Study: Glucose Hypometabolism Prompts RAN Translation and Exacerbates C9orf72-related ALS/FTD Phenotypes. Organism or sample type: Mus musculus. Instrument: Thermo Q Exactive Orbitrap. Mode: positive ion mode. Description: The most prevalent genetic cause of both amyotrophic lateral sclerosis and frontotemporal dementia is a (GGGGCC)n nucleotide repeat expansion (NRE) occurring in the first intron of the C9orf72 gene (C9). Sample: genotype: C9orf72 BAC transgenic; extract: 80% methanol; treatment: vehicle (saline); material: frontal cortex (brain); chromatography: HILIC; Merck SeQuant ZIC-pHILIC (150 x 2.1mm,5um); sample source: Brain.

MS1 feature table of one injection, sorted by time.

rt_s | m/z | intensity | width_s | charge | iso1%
356 | 268.091 | 5.9e4 | 13 | - | -
356 | 126.091 | 5.1e4 | 79 | - | -
356 | 371.031 | 4.8e4 | 10 | - | -
356 | 226.081 | 4.0e4 | 10 | - | -
356 | 349.060 | 3.5e4 | 19 | - | -
356 | 156.076 | 3.2e4 | 34 | - | -
356 | 245.076 | 3.0e4 | 12 | - | -
356 | 351.040 | 2.8e4 | 13 | - | -
356 | 172.096 | 2.6e4 | 32 | - | -
356 | 210.079 | 2.5e4 | 10 | - | -
356 | 163.139 | 2.2e4 | 17 | - | -
356 | 126.102 | 2.2e4 | 44 | - | -
356 | 771.159 | 2.2e4 | 8 | - | -
356 | 267.057 | 2.1e4 | 5 | - | -
356 | 126.074 | 1.8e4 | 68 | - | -
356 | 160.133 | 1.8e4 | 14 | - | -
357 | 289.039 | 2.7e5 | 18 | 1 | 11
357 | 533.109 | 4.9e4 | 13 | - | -
357 | 310.175 | 4.4e4 | 23 | - | -
357 | 340.135 | 2.3e4 | 9 | - | -
357 | 252.047 | 2.0e4 | 6 | - | -
357 | 198.112 | 2.0e4 | 12 | - | -
357 | 204.086 | 1.9e4 | 21 | - | -
357 | 219.174 | 1.8e4 | 18 | - | -
357 | 106.086 | 1.8e4 | 21 | - | -
359 | 247.110 | 2.3e5 | 14 | 1 | 11
359 | 250.050 | 1.6e5 | 13 | - | -
359 | 190.107 | 7.3e4 | 18 | - | -
359 | 113.034 | 3.5e4 | 17 | - | -
359 | 255.133 | 3.4e4 | 18 | - | -
359 | 327.066 | 3.0e4 | 14 | - | -
359 | 147.076 | 2.9e4 | 30 | - | -
359 | 175.118 | 2.8e4 | 19 | - | -
359 | 242.151 | 2.4e4 | 16 | - | -
359 | 190.179 | 2.4e4 | 22 | - | -
359 | 86.023 | 2.0e4 | 25 | - | -
360 | 270.147 | 1.3e5 | 16 | - | -
360 | 120.065 | 4.7e4 | 74 | - | -
360 | 400.242 | 3.9e4 | 55 | - | -
360 | 231.133 | 2.4e4 | 22 | - | -
360 | 478.145 | 2.0e4 | 8 | - | -
360 | 261.120 | 2.0e4 | 8 | - | -
360 | 193.094 | 2.0e4 | 6 | - | -
361 | 189.123 | 1.4e5 | 15 | - | -
361 | 334.142 | 5.0e4 | 13 | - | -
361 | 357.212 | 4.4e4 | 13 | - | -
361 | 298.113 | 3.9e4 | 17 | - | -
361 | 132.076 | 3.3e4 | 25 | - | -
361 | 176.128 | 2.8e4 | 23 | - | -
361 | 405.198 | 2.5e4 | 16 | - | -
361 | 316.185 | 2.4e4 | 14 | - | -
363 | 368.136 | 1.1e5 | 13 | - | -
363 | 325.016 | 4.0e4 | 16 | - | -
363 | 367.139 | 3.6e4 | 10 | - | -
363 | 200.127 | 3.3e4 | 18 | - | -
363 | 283.114 | 2.8e4 | 10 | - | -
363 | 235.912 | 2.2e4 | 23 | - | -
363 | 368.092 | 2.0e4 | 17 | - | -
363 | 269.148 | 1.9e4 | 8 | - | -
364 | 215.138 | 3.9e5 | 15 | 1 | 11
364 | 215.069 | 1.6e5 | 10 | - | -
364 | 172.169 | 6.5e4 | 78 | - | -
364 | 219.133 | 6.3e4 | 21 | - | -
364 | 162.008 | 4.3e4 | 41 | - | -
364 | 214.073 | 4.0e4 | 8 | - | -
364 | 228.195 | 3.2e4 | 37 | - | -
364 | 469.173 | 2.5e4 | 8 | - | -
364 | 184.107 | 2.0e4 | 23 | - | -
365 | 166.122 | 3.0e5 | 40 | 1 | 12
365 | 138.042 | 2.8e5 | 5 | - | -
365 | 210.114 | 1.4e5 | 13 | - | -
365 | 314.087 | 1.4e5 | 10 | - | -
365 | 313.090 | 7.7e4 | 10 | - | -
365 | 193.087 | 5.3e4 | 10 | - | -
365 | 138.102 | 4.4e4 | 18 | - | -
365 | 413.123 | 4.4e4 | 10 | - | -
365 | 132.065 | 4.4e4 | 18 | - | -
365 | 209.117 | 4.4e4 | 10 | - | -
365 | 152.081 | 3.5e4 | 31 | - | -
365 | 269.159 | 3.2e4 | 14 | - | -
365 | 231.043 | 2.5e4 | 9 | - | -
365 | 187.107 | 2.5e4 | 26 | - | -
365 | 224.185 | 2.1e4 | 35 | - | -
366 | 121.039 | 2.3e5 | 13 | - | -
366 | 404.141 | 2.2e5 | 12 | 1 | 18
366 | 309.150 | 2.1e5 | 8 | - | -
366 | 351.172 | 6.7e4 | 9 | - | -
366 | 414.119 | 6.6e4 | 9 | - | -
366 | 189.073 | 5.8e4 | 10 | - | -
366 | 315.101 | 5.6e4 | 8 | - | -
366 | 124.039 | 5.0e4 | 69 | - | -
366 | 293.120 | 4.3e4 | 8 | - | -
366 | 89.071 | 4.1e4 | 15 | - | -
366 | 308.154 | 3.3e4 | 8 | - | -
366 | 350.176 | 3.2e4 | 8 | - | -
366 | 318.968 | 2.5e4 | 5 | - | -
366 | 243.169 | 2.3e4 | 6 | - | -
366 | 292.123 | 2.3e4 | 6 | - | -
366 | 191.022 | 2.3e4 | 9 | - | -
366 | 312.093 | 1.8e4 | 6 | - | -
368 | 137.039 | 3.4e5 | 6 | - | -
368 | 240.108 | 2.9e5 | 10 | 1 | 9
368 | 137.037 | 1.2e5 | 15 | - | -
368 | 159.020 | 6.9e4 | 6 | - | -
368 | 167.081 | 6.8e4 | 71 | - | -
368 | 232.048 | 6.7e4 | 12 | - | -
368 | 231.169 | 4.8e4 | 14 | - | -
368 | 193.100 | 4.0e4 | 12 | - | -
368 | 176.164 | 3.8e4 | 21 | - | -
368 | 216.071 | 3.3e4 | 10 | - | -
368 | 611.051 | 3.0e4 | 12 | - | -
368 | 410.179 | 2.9e4 | 8 | - | -
368 | 213.159 | 2.8e4 | 39 | - | -
368 | 257.148 | 2.8e4 | 23 | - | -
368 | 238.104 | 2.7e4 | 8 | - | -
368 | 327.007 | 2.5e4 | 44 | - | -
368 | 237.051 | 2.4e4 | 5 | - | -
368 | 134.071 | 2.1e4 | 32 | - | -
368 | 393.296 | 2.0e4 | 12 | - | -
368 | 183.112 | 2.0e4 | 41 | - | -
369 | 250.104 | 3.4e5 | 14 | 1 | 9
369 | 276.179 | 9.3e4 | 14 | - | -
369 | 129.065 | 5.0e4 | 59 | - | -
369 | 272.099 | 4.8e4 | 9 | - | -
369 | 247.096 | 4.7e4 | 42 | - | -
369 | 252.144 | 3.8e4 | 18 | - | -
369 | 146.153 | 3.7e4 | 36 | - | -
369 | 174.091 | 3.6e4 | 23 | - | -
369 | 224.113 | 3.3e4 | 5 | - | -
369 | 218.965 | 2.7e4 | 19 | - | -
369 | 199.107 | 2.4e4 | 15 | - | -
369 | 106.065 | 2.2e4 | 43 | - | -
369 | 885.546 | 2.1e4 | 37 | - | -
370 | 159.020 | 9.0e4 | 17 | - | -
370 | 202.991 | 8.5e4 | 22 | - | -
370 | 103.086 | 7.5e4 | 35 | - | -
370 | 201.051 | 7.2e4 | 17 | - | -
370 | 143.117 | 3.1e4 | 39 | - | -
370 | 165.137 | 2.5e4 | 58 | - | -
370 | 133.076 | 2.4e4 | 9 | - | -
370 | 145.133 | 2.4e4 | 35 | - | -
370 | 147.055 | 2.3e4 | 40 | - | -
370 | 335.004 | 2.3e4 | 8 | - | -
372 | 116.107 | 3.2e5 | 27 | - | -
372 | 154.072 | 3.2e5 | 14 | - | -
372 | 210.148 | 2.1e5 | 37 | 1 | 13
372 | 160.024 | 2.0e5 | 17 | - | -
372 | 88.075 | 2.0e5 | 18 | - | -
372 | 210.134 | 6.7e4 | 15 | - | -
372 | 160.061 | 5.8e4 | 15 | - | -
372 | 307.150 | 4.5e4 | 15 | - | -
372 | 226.127 | 3.5e4 | 6 | - | -
372 | 274.080 | 3.4e4 | 9 | - | -
372 | 109.076 | 3.3e4 | 62 | - | -
372 | 295.080 | 3.3e4 | 9 | - | -
372 | 182.012 | 3.2e4 | 17 | - | -
372 | 98.060 | 2.4e4 | 51 | - | -
372 | 493.649 | 2.2e4 | 10 | - | -
372 | 98.071 | 1.9e4 | 45 | - | -
372 | 383.133 | 1.8e4 | 10 | - | -
373 | 259.164 | 8.5e4 | 9 | - | -
373 | 286.175 | 5.8e4 | 17 | - | -
373 | 168.065 | 5.7e4 | 79 | - | -
373 | 209.101 | 5.5e4 | 9 | - | -
373 | 142.086 | 4.7e4 | 48 | - | -
373 | 127.050 | 3.5e4 | 83 | - | -
373 | 94.065 | 3.1e4 | 29 | - | -
373 | 143.126 | 2.5e4 | 14 | - | -
373 | 181.096 | 2.5e4 | 40 | - | -
373 | 552.350 | 2.5e4 | 26 | 3 | 124
373 | 214.144 | 2.3e4 | 59 | - | -
373 | 260.061 | 2.2e4 | 13 | - | -
373 | 134.096 | 2.0e4 | 40 | - | -
373 | 234.169 | 2.0e4 | 28 | - | -
374 | 311.039 | 3.6e5 | 13 | 1 | 13
374 | 137.052 | 2.0e5 | 13 | - | -
374 | 296.062 | 1.1e5 | 13 | - | -
374 | 164.106 | 1.1e5 | 22 | - | -
374 | 180.101 | 8.8e4 | 18 | - | -
374 | 175.998 | 6.0e4 | 15 | - | -
374 | 119.035 | 4.7e4 | 15 | - | -
374 | 186.091 | 4.1e4 | 25 | - | -
374 | 317.016 | 3.2e4 | 21 | - | -
374 | 370.114 | 3.1e4 | 13 | - | -
374 | 235.013 | 3.0e4 | 13 | - | -
374 | 153.102 | 2.6e4 | 37 | - | -
374 | 134.060 | 2.5e4 | 33 | - | -
374 | 223.107 | 2.4e4 | 11 | - | -
374 | 179.069 | 2.2e4 | 11 | - | -
374 | 127.061 | 2.2e4 | 37 | - | -
374 | 665.416 | 2.1e4 | 11 | - | -
375 | 74.096 | 3.2e5 | 11 | - | -
375 | 317.047 | 1.4e5 | 13 | - | -
375 | 222.035 | 1.3e5 | 14 | - | -
375 | 99.055 | 1.1e5 | 15 | - | -
375 | 371.051 | 9.8e4 | 12 | - | -
375 | 231.083 | 6.5e4 | 9 | - | -
375 | 453.085 | 3.4e4 | 9 | - | -
375 | 567.140 | 2.0e4 | 5 | - | -
375 | 244.132 | 1.9e4 | 11 | - | -
